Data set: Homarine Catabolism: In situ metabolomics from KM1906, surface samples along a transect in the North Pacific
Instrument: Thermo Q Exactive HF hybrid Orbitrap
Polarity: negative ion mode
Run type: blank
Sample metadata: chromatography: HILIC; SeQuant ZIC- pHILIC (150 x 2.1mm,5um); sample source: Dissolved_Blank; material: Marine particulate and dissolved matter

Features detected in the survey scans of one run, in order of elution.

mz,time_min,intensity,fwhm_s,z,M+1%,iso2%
145.051,0.87,2.0e5,4,-,-,-
82.029,0.87,1.7e5,42,-,-,-
148.051,0.87,1.4e5,3,-,-,-
111.055,0.87,1.3e5,7,-,-,-
65.997,0.87,1.3e5,10,-,-,-
150.066,0.87,1.2e5,4,-,-,-
124.051,0.87,1.0e5,8,-,-,-
163.062,0.87,9.4e4,13,-,-,-
227.098,0.87,9.4e4,17,-,-,-
215.082,0.87,7.1e4,10,-,-,-
137.035,0.87,5.7e4,10,-,-,-
96.008,0.87,4.7e4,11,-,-,-
123.874,0.87,4.5e4,15,-,-,-
358.881,0.87,4.3e4,5,-,-,-
157.086,0.91,6.3e4,13,-,-,-
156.996,0.94,5.4e4,8,-,-,-
212.241,0.97,8.7e4,4,-,-,-
118.040,0.99,7.8e4,7,-,-,-
206.046,0.99,5.3e4,9,-,-,-
72.008,0.99,4.4e4,10,-,-,-
212.131,1.02,1.1e5,6,-,-,-
215.083,1.02,6.6e4,13,-,-,-
198.954,1.02,5.1e4,8,-,-,-
146.024,1.02,4.6e4,7,-,-,-
81.045,1.07,8.9e4,7,-,-,-
114.019,1.07,5.6e4,14,-,-,-
91.980,1.07,4.1e4,9,-,-,-
102.055,1.08,1.1e5,79,-,-,-
115.003,1.08,5.7e4,5,-,-,-
134.972,1.11,5.7e4,12,-,-,-
215.081,1.14,6.0e4,8,-,-,-
123.851,1.14,5.8e4,32,-,-,-
112.998,1.16,1.2e5,15,-,-,-
227.091,1.16,1.2e5,23,-,-,-
109.941,1.16,1.1e5,65,-,-,-
135.970,1.16,1.0e5,40,-,-,-
96.008,1.16,7.9e4,9,-,-,-
143.071,1.16,6.6e4,26,-,-,-
122.967,1.17,9.0e4,38,-,-,-
61.036,1.17,9.0e4,29,-,-,-
